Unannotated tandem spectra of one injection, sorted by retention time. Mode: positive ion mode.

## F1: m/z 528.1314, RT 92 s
• 528.1326|100
• 347.0936|81
• 365.1046|22
• 201.0357|13
• 348.1017|12
• 169.0472|11
• 331.0951|9
• 259.0758|8
• 393.1027|8
• 147.0416|6
• 366.1068|6
• 203.0472|5
• 245.0641|4
• 113.0227|4
• 185.0452|4

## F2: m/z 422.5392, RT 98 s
• 131.0013|100
• 149.0105|50
• 167.0224|20
• 147.0444|17
• 207.1058|14

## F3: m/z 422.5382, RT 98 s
• 131.0019|100
• 149.0119|42
• 207.1034|29
• 112.9898|22
• 98.9769|12

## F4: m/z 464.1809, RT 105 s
• 265.1425|100
• 247.1323|73
• 449.1791|51
• 175.0739|36
• 287.1234|30
• 229.1216|25
• 203.1051|24
• 339.1137|22
• 211.1100|21
• 201.1251|21
• 187.1109|20
• 217.1212|20
• 266.1489|20
• 303.0883|19
• 321.1025|17
• 305.1328|15
• 159.0783|14
• 363.1071|14

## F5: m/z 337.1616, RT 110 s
• 234.1234|100
• 131.0013|24
• 151.0078|22
• 149.0092|13
• 235.1261|12
• 169.0138|6
• 86.0334|6
• 130.0668|4
• 217.0358|4
• 244.9931|3
• 263.0065|3
• 176.0679|3
• 150.0470|2
• 243.0157|2

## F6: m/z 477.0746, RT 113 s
• 385.0267|100
• 328.9983|48
• 310.9912|27
• 347.0124|24
• 386.0290|19
• 292.9792|16
• 387.0231|7
• 330.0017|5
• 330.9980|4
• 311.9931|4
• 403.0374|3
• 349.0078|3
• 293.9817|2
• 312.9829|2
• 247.0205|2
• 265.0373|2
• 229.0167|2
• 129.1025|2

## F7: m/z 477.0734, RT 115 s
• 385.0266|100
• 328.9990|46
• 310.9886|29
• 347.0114|27
• 292.9798|22
• 386.0312|18
• 311.9925|6
• 330.0025|5
• 387.0254|5
• 403.0383|4
• 348.0139|3
• 229.0177|3
• 293.9840|3
• 312.9840|3
• 331.0022|2
• 248.1341|2
• 114.0660|2
• 247.0303|1

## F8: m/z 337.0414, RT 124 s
• 234.1223|100
• 151.0089|41
• 131.0008|33
• 149.0110|29
• 130.0648|20
• 169.0185|14
• 235.1229|11
• 263.0012|9
• 176.0720|6
• 146.0620|6
• 167.0246|6
• 147.0439|5
• 86.0352|5

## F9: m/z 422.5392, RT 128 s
• 131.0007|100
• 149.0114|43
• 420.1492|21
• 147.0425|19
• 213.1201|16
• 112.9911|15
• 310.1792|13
• 86.0965|12

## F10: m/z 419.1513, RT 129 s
• 151.0378|100
• 131.0008|56
• 149.0101|53
• 419.1517|46
• 141.0147|16
• 112.9899|15
• 357.1547|13
• 393.9673|12
• 213.1176|12
• 310.1822|10
• 110.0692|10
• 177.0545|10
• 247.0806|10

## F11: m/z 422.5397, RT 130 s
• 131.0006|100
• 151.0378|69
• 149.0121|61
• 120.0794|51
• 152.0400|51
• 213.1216|39
• 166.0840|34
• 232.0928|30
• 186.0896|24
• 150.0580|21
• 129.1027|17
• 112.9871|16
• 413.9780|16
• 126.0566|16
• 295.1300|14
• 151.1131|13
• 167.0204|13
• 259.0870|13

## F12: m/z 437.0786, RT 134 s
• 283.0859|100
• 265.0757|87
• 247.0636|41
• 363.0420|36
• 345.0276|19
• 301.0944|18
• 284.0854|17
• 205.0521|16
• 246.9786|15
• 223.0654|12
• 228.9679|11
• 266.0789|9
• 339.1085|9
• 365.0425|9
• 381.0528|9
• 129.0998|8
• 364.0429|7
• 149.0140|6

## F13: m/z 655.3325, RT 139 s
• 655.3342|100
• 265.0834|17
• 493.2814|14
• 177.0550|12
• 412.1500|11
• 626.3057|7
• 464.2525|6
• 208.0598|6
• 188.0719|5
• 494.2782|5
• 460.1691|4
• 155.1177|4
• 238.0710|4
• 413.1547|3
• 612.2888|3
• 622.2205|2
• 266.0867|2
• 178.0583|2

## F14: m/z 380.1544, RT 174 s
• 147.0432|100
• 119.0491|19
• 252.0673|14
• 134.0586|13
• 145.0600|12
• 195.0107|8
• 148.0451|8
• 211.0754|4
• 219.0123|3
• 129.1015|3
• 130.0469|3
• 84.0438|3
• 253.0719|3
• 250.0526|2
• 120.0511|2
• 321.0527|2
• 112.1144|2
• 116.0352|2

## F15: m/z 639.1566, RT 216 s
• 207.0641|100
• 331.0789|45
• 175.0383|29
• 181.0485|20
• 208.0684|12
• 332.0849|9
• 255.0663|7
• 147.0417|5
• 167.0690|4
• 209.0798|3
• 271.0596|3
• 119.0495|2
• 182.0528|2
• 129.0998|2
• 110.0721|2
• 176.0398|2
• 333.0871|2
• 86.0959|2

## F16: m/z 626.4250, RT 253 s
• 623.0316|100
• 624.0320|28
• 541.0093|10
• 559.0203|4
• 478.9881|4
• 622.0281|3
• 540.0062|2
• 456.9870|2
• 542.0031|2
• 626.4260|2
• 477.9878|2
• 414.9795|2
• 476.9945|2
• 227.1740|2
• 184.0725|2
• 475.9971|2
• 413.9724|1
• 415.9759|1

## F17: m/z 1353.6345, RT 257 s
• 354.1755|100
• 247.0795|90
• 169.0481|62
• 226.1189|47
• 439.3562|45
• 187.0596|38
• 421.3473|36
• 457.3694|33
• 109.0268|23
• 243.1440|22
• 355.1789|17
• 127.0386|17
• 598.2994|16
• 163.0585|16
• 707.3500|15
• 458.3714|15
• 248.0846|14
• 599.3033|14

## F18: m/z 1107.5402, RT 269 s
• 439.3565|100
• 421.3458|61
• 159.0909|48
• 419.1921|40
• 318.1809|40
• 958.4099|37
• 588.2494|35
• 560.2501|33
• 457.3669|32
• 440.3588|30
• 401.1823|30
• 587.2610|27
• 163.0593|27
• 719.3406|26
• 959.4144|24
• 542.2391|23
• 318.1445|23
• 354.1758|21

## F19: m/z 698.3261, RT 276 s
• 109.0276|100
• 169.0488|65
• 457.3675|52
• 439.3564|51
• 421.3445|36
• 127.0375|32
• 141.0175|30
• 229.0713|25
• 163.0596|21
• 440.3593|17
• 458.3717|13
• 139.0380|12
• 110.0302|12
• 145.0484|12
• 219.1725|11
• 159.0265|11
• 422.3483|10
• 203.1767|8

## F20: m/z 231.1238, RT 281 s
• 204.1014|100
• 189.0779|37
• 175.0971|16
• 176.1054|15
• 205.1040|15
• 162.0897|12
• 161.0805|8
• 131.0003|8
• 203.0939|7
• 158.0959|7
• 134.0941|6
• 229.0743|6
• 190.0810|4
• 174.0863|4
• 128.9846|4
• 135.1001|4
• 160.0779|4
• 217.1075|4

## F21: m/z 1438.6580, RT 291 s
• 331.1017|100
• 169.0485|90
• 439.3564|32
• 457.3671|28
• 271.0802|24
• 109.0275|22
• 421.3463|18
• 332.1048|15
• 211.0593|10
• 440.3596|10
• 458.3705|9
• 163.0591|8
• 170.0519|8
• 615.3881|6
• 422.3495|6
• 141.0173|4
• 127.0380|4
• 597.3784|4

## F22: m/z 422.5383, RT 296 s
• 131.0002|100
• 149.0111|32
• 167.0211|22
• 297.4865|19
• 328.4979|18
• 376.5147|16
• 327.4946|15
• 288.4804|13

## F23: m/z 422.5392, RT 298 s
• 131.0009|100
• 149.0099|39
• 297.4885|16
• 308.4842|16

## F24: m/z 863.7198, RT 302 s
• 169.0483|100
• 488.2346|75
• 109.0279|53
• 479.2325|42
• 488.7394|35
• 576.2519|25
• 127.0389|18
• 479.7317|18
• 331.1016|18
• 576.7520|16
• 489.2351|15
• 141.0159|13
• 170.0523|9
• 139.0384|8
• 211.0601|8
• 458.2255|8
• 439.3548|7
• 145.0496|7

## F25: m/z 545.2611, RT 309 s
• 279.0540|100
• 499.2372|64
• 423.0801|55
• 497.0817|45
• 499.7388|37
• 395.3320|30
• 413.3404|25
• 441.0886|21
• 191.0372|15
• 363.0582|12
• 381.0688|12
• 377.3196|11
• 249.0447|10
• 424.0840|10
• 200.0446|9
• 280.0573|9
• 508.2398|9
• 221.0479|8

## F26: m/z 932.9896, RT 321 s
• 477.1200|100
• 786.4378|36
• 129.0541|35
• 786.9343|25
• 859.4630|19
• 85.0266|18
• 147.0625|16
• 860.4664|16
• 557.2434|16
• 441.3731|15
• 423.3638|15
• 859.9619|15
• 511.0996|14
• 478.1266|13
• 787.9351|13
• 451.0772|12
• 485.2411|11
• 632.3878|10

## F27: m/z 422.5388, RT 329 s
• 130.9998|100
• 149.0103|96
• 112.9894|21
• 420.2860|13
• 281.1359|12
• 151.0069|12
• 413.9759|12
• 132.9920|10

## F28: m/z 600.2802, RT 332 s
• 481.0860|100
• 563.2609|54
• 563.7620|34
• 279.0389|24
• 425.0964|21
• 127.0380|20
• 482.0932|18
• 261.0264|17
• 335.0282|16
• 554.2576|16
• 564.2635|13
• 203.1776|10
• 554.7549|9
• 541.1041|9
• 407.0829|8
• 564.7661|7
• 189.1628|6
• 483.0933|6

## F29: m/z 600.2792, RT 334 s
• 481.0861|100
• 563.2620|61
• 563.7628|31
• 279.0391|25
• 425.0955|25
• 482.0895|23
• 127.0380|22
• 261.0267|15
• 564.2624|14
• 335.0288|12
• 407.0890|12
• 554.2622|12
• 203.1771|10
• 541.1120|7
• 554.7566|7
• 483.0928|6
• 161.1302|6
• 109.0995|6

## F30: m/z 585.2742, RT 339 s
• 451.0751|100
• 184.0725|40
• 548.2556|25
• 305.0154|24
• 127.0386|22
• 452.0793|21
• 548.7566|20
• 511.0973|18
• 539.2547|16
• 323.0268|14
• 249.0284|13
• 539.7507|11
• 203.1813|7
• 175.1463|7
• 145.0497|6
• 104.1078|6
• 303.0365|6
• 217.1935|6

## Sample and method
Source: Mus musculus
MS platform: maXis
Study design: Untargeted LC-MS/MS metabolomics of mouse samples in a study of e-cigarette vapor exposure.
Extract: methanol
Method: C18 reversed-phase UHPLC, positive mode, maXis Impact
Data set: SEED - - E-cig
